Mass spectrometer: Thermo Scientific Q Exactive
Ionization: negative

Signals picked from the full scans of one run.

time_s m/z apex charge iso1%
104 101.981 1.4e5 - -
105 106.041 1.9e5 - -
105 176.983 5.7e4 - -
106 271.936 5.0e4 - -
107 86.025 1.3e5 - -
107 93.021 8.5e4 - -
107 180.941 7.7e4 - -
107 206.974 7.2e4 - -
107 91.030 4.6e4 - -
108 216.880 1.4e5 - -
108 187.861 9.2e4 - -
108 218.875 4.4e4 - -
109 316.921 2.1e5 - -
109 88.999 6.4e4 - -
109 134.025 6.0e4 - -
110 189.858 5.5e4 - -
110 209.851 5.0e4 - -
110 240.925 4.6e4 - -
110 313.078 1.4e5 - -
110 265.148 9.0e4 - -
110 166.994 8.0e4 - -
110 210.946 7.0e4 - -
110 243.777 5.7e4 - -
110 288.007 5.5e4 - -
110 180.067 5.4e4 - -
110 326.208 4.7e4 - -
110 347.263 4.7e4 - -
110 332.895 4.4e4 - -
111 135.045 2.8e5 - -
111 417.322 2.4e5 1 28
111 215.051 1.6e5 - -
111 216.877 9.4e4 - -
111 182.138 8.5e4 - -
111 117.046 7.6e4 - -
111 117.004 7.0e4 - -
111 122.894 6.5e4 - -
111 474.041 5.8e4 - -
111 135.945 5.6e4 - -
111 437.970 4.4e4 - -
111 150.002 3.4e5 1 8
111 214.880 2.7e5 - -
111 304.086 2.4e5 - -
111 165.020 1.4e5 - -
111 396.348 1.3e5 1 28
111 182.989 1.0e5 - -
111 352.213 9.1e4 1 30
111 623.573 8.8e4 - -
111 401.899 8.1e4 - -
111 352.992 6.9e4 - -
111 312.172 6.6e4 - -
111 595.541 6.2e4 - -
111 357.938 6.0e4 - -
111 305.160 5.9e4 - -
111 232.171 5.9e4 - -
111 289.087 5.6e4 - -
111 195.077 4.6e4 - -
111 140.025 4.6e4 - -
111 158.072 4.4e4 - -
112 235.181 4.6e5 - -
112 279.233 3.3e5 1 18
112 205.160 3.2e5 1 14
112 325.184 2.6e5 - -
112 301.217 2.2e5 1 23
112 346.260 2.2e5 - -
112 119.077 1.3e5 - -
112 389.063 9.7e4 - -
112 339.200 9.3e4 - -
112 254.176 7.2e4 - -
112 106.024 6.5e4 - -
112 147.963 6.4e4 - -
112 307.077 5.9e4 - -
112 136.017 5.7e4 - -
112 186.104 5.6e4 - -
112 395.389 5.4e4 - -
113 211.134 4.4e5 1 14
113 183.037 3.0e5 - -
113 239.129 2.6e5 1 15
113 108.046 2.5e5 - -
113 249.892 1.4e5 - -
113 118.918 1.4e5 - -
113 266.187 1.4e5 - -
113 197.906 1.4e5 - -
113 198.904 1.2e5 - -
113 85.974 1.1e5 - -
113 339.327 9.1e4 - -
113 217.878 9.0e4 - -
113 297.280 8.5e4 - -
113 165.894 8.2e4 - -
113 145.041 7.6e4 - -
113 247.899 6.5e4 - -
113 103.920 6.4e4 - -
113 161.914 6.1e4 - -
113 199.902 6.0e4 - -
113 195.906 5.0e4 - -
113 106.919 4.9e4 - -
113 190.016 4.8e4 - -
113 225.926 4.3e5 - -
113 137.024 4.1e5 1 9
113 311.169 3.8e5 - -
113 343.285 3.3e5 1 17
113 337.236 1.9e5 - -
113 311.295 1.8e5 1 29
113 162.940 1.6e5 - -
113 297.153 1.4e5 1 19
113 539.504 1.4e5 - -
113 82.041 1.3e5 - -
113 178.087 1.1e5 - -
113 367.358 9.7e4 - -
113 295.264 9.5e4 - -
113 511.473 8.5e4 - -
113 169.021 8.0e4 - -
113 247.181 7.6e4 - -
113 119.008 7.4e4 - -
113 240.902 7.1e4 - -
113 286.202 7.0e4 - -
113 151.043 6.5e4 - -
113 353.342 6.0e4 - -
113 329.270 6.0e4 - -
113 149.009 5.7e4 - -
113 91.030 5.7e4 - -
113 381.374 5.3e4 - -
113 116.025 5.2e4 - -
114 236.005 3.7e5 - -
114 253.217 2.2e5 - -
114 233.030 1.3e5 - -
114 148.970 1.0e5 - -
114 133.077 7.4e4 - -
114 301.238 7.2e4 - -
114 326.188 7.0e4 - -
114 193.090 6.6e4 - -
114 119.061 6.1e4 - -
114 277.144 5.6e4 - -
114 268.049 4.5e5 - -
114 268.031 4.2e5 - -
114 267.090 3.9e5 - -
114 205.035 3.5e5 - -
114 250.145 3.0e5 1 15
114 270.065 2.0e5 - -
114 200.023 2.0e5 - -
114 129.019 1.5e5 - -
114 180.033 1.4e5 - -
114 355.187 1.1e5 - -
114 329.183 7.7e4 - -
114 298.177 7.6e4 - -
114 234.158 7.4e4 - -
114 184.098 5.9e4 - -
115 227.165 4.1e5 - -
115 153.982 4.0e5 - -
115 110.976 3.8e5 - -
115 813.341 3.6e5 1 52
115 299.259 3.5e5 - -
115 309.171 3.4e5 - -
115 626.346 3.3e5 1 31
115 340.118 3.2e5 - -
115 244.138 3.2e5 - -
115 213.186 3.0e5 - -
115 500.278 3.0e5 - -
115 333.092 2.9e5 - -
115 101.061 2.9e5 - -
115 269.139 2.7e5 - -
115 356.103 2.6e5 - -
115 242.122 2.5e5 1 22
115 524.278 2.5e5 - -
115 270.171 2.4e5 - -
115 285.207 2.4e5 - -
115 210.150 2.4e5 - -
115 199.134 2.4e5 - -
115 241.181 2.2e5 - -
115 295.609 2.2e5 - -
115 215.015 2.1e5 - -
115 85.029 2.1e5 - -
115 277.123 2.1e5 - -
115 187.134 2.1e5 - -
115 188.035 2.1e5 - -
115 241.145 2.0e5 - -
115 215.165 2.0e5 - -
115 270.207 1.9e5 - -
115 185.155 1.9e5 - -
115 555.272 1.8e5 - -
115 330.032 1.7e5 - -
115 191.108 1.7e5 - -
115 201.150 1.6e5 - -
115 220.147 1.6e5 - -
115 467.156 1.5e5 - -
115 154.994 1.4e5 - -
115 313.238 1.4e5 - -
115 283.191 1.4e5 - -
115 216.106 1.4e5 - -
115 249.149 1.3e5 - -
115 217.989 1.3e5 - -
115 192.049 1.2e5 - -
115 215.129 1.2e5 - -
115 234.150 1.2e5 - -
115 313.181 1.2e5 - -
115 359.078 1.2e5 - -
115 257.176 1.2e5 - -
115 257.212 1.2e5 - -
115 243.196 1.1e5 - -
115 179.071 1.1e5 - -
115 273.134 1.1e5 - -
115 283.228 1.1e5 - -
115 155.108 1.1e5 - -
115 295.228 1.1e5 - -
115 365.118 1.1e5 - -
115 182.046 1.1e5 - -
115 225.150 1.0e5 - -
115 243.160 9.9e4 - -
115 126.936 9.8e4 - -
115 401.302 9.6e4 - -
115 195.139 9.6e4 - -
115 177.092 9.6e4 - -
115 168.067 9.3e4 - -
115 311.223 9.2e4 - -
115 287.223 9.0e4 - -
115 478.294 8.7e4 - -
115 217.012 8.6e4 - -
115 141.092 8.4e4 - -
115 488.170 8.3e4 - -
115 229.181 8.0e4 - -
115 231.160 7.9e4 - -
115 257.139 7.7e4 - -
115 295.155 7.7e4 - -
115 239.092 7.4e4 - -
115 279.160 7.2e4 - -
115 180.030 7.0e4 - -
115 213.113 6.6e4 - -
115 197.082 6.6e4 - -
115 96.960 6.0e4 - -
115 194.082 5.9e4 - -
115 231.087 5.6e4 - -
115 153.092 5.5e4 - -
115 223.134 5.1e4 - -
115 283.155 4.8e4 - -
115 313.165 4.6e4 - -
115 138.056 4.4e4 - -
115 285.134 4.4e4 - -
115 143.108 3.9e5 1 9
115 452.278 3.8e5 - -
115 209.155 3.0e5 - -
115 145.087 2.8e5 - -
115 163.076 2.7e5 - -
115 173.118 2.5e5 - -
115 159.103 2.2e5 - -
115 277.156 1.7e5 - -
115 185.118 1.7e5 - -
115 171.066 1.7e5 - -
115 129.092 1.6e5 - -
115 149.061 1.6e5 - -
115 181.062 1.4e5 - -
115 164.035 1.4e5 - -
115 160.935 1.4e5 - -
115 263.052 1.3e5 - -
115 229.144 1.3e5 - -
115 121.041 1.2e5 - -
115 124.052 1.2e5 - -
115 201.113 1.2e5 - -
115 167.071 1.2e5 - -
115 187.097 1.1e5 - -
115 259.118 1.0e5 - -
115 196.134 8.5e4 - -
115 229.156 8.4e4 - -
115 165.056 7.9e4 - -
115 299.186 7.8e4 - -
115 231.124 7.4e4 - -
115 189.113 6.6e4 - -
115 167.108 6.1e4 - -
115 172.061 5.3e4 - -
115 255.124 5.3e4 - -
115 217.144 5.2e4 - -
115 128.933 5.0e4 - -
115 217.108 4.9e4 - -
115 229.108 4.7e4 - -
116 87.045 1.9e5 - -
116 215.092 1.0e5 - -
116 173.082 8.5e4 - -
116 201.077 7.1e4 - -
116 133.051 5.8e4 - -
116 154.051 5.2e4 - -
116 167.038 5.2e4 - -
117 145.051 1.7e5 - -
117 232.975 1.0e5 - -
117 143.916 9.1e4 - -
117 99.926 9.0e4 - -
117 173.045 6.6e4 - -
117 175.097 6.3e4 - -
117 133.992 5.5e4 - -
117 178.014 6.3e4 - -
118 264.008 2.2e5 - -
118 524.299 7.5e4 - -
118 516.279 7.2e4 - -
119 288.619 7.4e4 - -
120 118.994 1.1e5 - -
120 237.077 5.4e4 - -
120 122.025 1.1e5 - -
120 219.977 4.6e4 - -
121 270.942 5.0e4 - -
122 118.993 1.7e5 - -
122 599.320 1.6e5 1 31
122 146.908 6.6e4 - -
122 190.016 5.0e4 - -
123 619.289 1.9e5 1 27
123 85.004 5.0e4 - -
124 222.765 2.8e5 - -
124 224.763 2.3e5 - -
124 167.851 1.8e5 - -
124 220.767 1.1e5 - -
124 171.848 7.9e4 - -
124 163.896 3.2e5 - -
124 165.894 3.0e5 - -
125 169.849 2.4e5 - -
125 119.077 1.6e5 - -
125 106.025 5.7e4 - -
126 84.028 6.1e4 - -
127 223.020 2.7e5 - -
127 178.815 1.6e5 - -
127 92.011 5.5e4 - -
128 165.078 3.4e5 1 8
128 314.946 1.0e5 - -
128 228.160 8.5e4 - -
128 137.083 6.0e4 - -
128 225.099 4.4e4 - -
129 176.817 1.2e5 - -
129 174.992 1.9e5 - -
130 167.035 6.4e4 - -
130 154.015 4.5e4 - -
130 172.958 5.4e4 - -
131 146.909 8.9e4 - -
131 209.045 7.3e4 - -
131 147.963 4.7e4 - -
132 179.038 4.0e5 - -
132 204.970 1.6e5 - -
132 186.958 9.5e4 - -
132 176.983 6.4e4 - -
132 283.028 5.9e4 - -
132 299.006 5.1e4 - -
132 123.989 4.4e5 - -
132 118.994 1.9e5 - -
132 142.996 1.0e5 - -
132 231.077 8.6e4 - -
133 188.939 1.0e5 - -
133 246.981 1.0e5 - -
133 180.941 6.0e4 - -
133 105.955 5.8e4 - -
133 530.279 1.6e5 1 34
133 101.981 1.6e5 - -
133 140.964 1.2e5 - -
133 108.022 8.5e4 - -
133 292.923 5.7e4 - -
133 144.975 4.9e4 - -
134 106.041 2.1e5 - -
134 207.945 1.8e5 - -
134 183.984 1.1e5 - -
134 145.971 9.2e4 - -
134 256.995 7.8e4 - -
134 218.006 6.2e4 - -
135 181.009 2.8e5 - -
135 162.960 1.4e5 - -
135 160.044 1.0e5 - -
135 90.971 9.0e4 - -
135 141.071 1.0e5 - -
136 99.006 3.2e5 - -
136 118.993 1.6e5 - -
136 96.045 5.6e4 - -
136 135.956 4.8e4 - -
136 244.897 4.8e4 - -
137 119.017 4.5e5 - -
137 177.967 5.2e4 - -
138 172.040 3.2e5 - -
138 178.051 2.2e5 - -
138 124.984 1.9e5 - -
138 252.930 1.4e5 - -
138 147.946 1.2e5 - -
138 249.956 8.6e4 - -
138 225.994 8.0e4 - -
138 114.936 5.9e4 - -
138 204.000 5.4e4 - -
138 158.989 4.9e4 - -
138 316.921 4.7e4 - -
138 231.943 1.0e5 - -
138 140.035 6.7e4 - -
138 184.025 5.6e4 - -
138 155.874 5.4e4 - -
138 148.063 4.4e4 - -
140 132.982 9.6e4 - -
140 228.932 6.7e4 - -
141 149.945 5.5e4 - -
141 273.917 4.9e4 - -
141 100.986 4.6e4 - -
141 172.098 1.1e5 - -
141 140.963 1.1e5 - -
142 119.077 1.8e5 - -
142 141.070 1.2e5 - -
142 464.301 1.3e5 1 28
142 462.286 5.1e4 - -
142 147.023 4.6e4 - -
142 180.926 4.4e4 - -
143 122.061 1.2e5 - -
143 190.036 1.0e5 - -
144 166.051 3.9e5 - -
144 231.062 1.8e5 - -
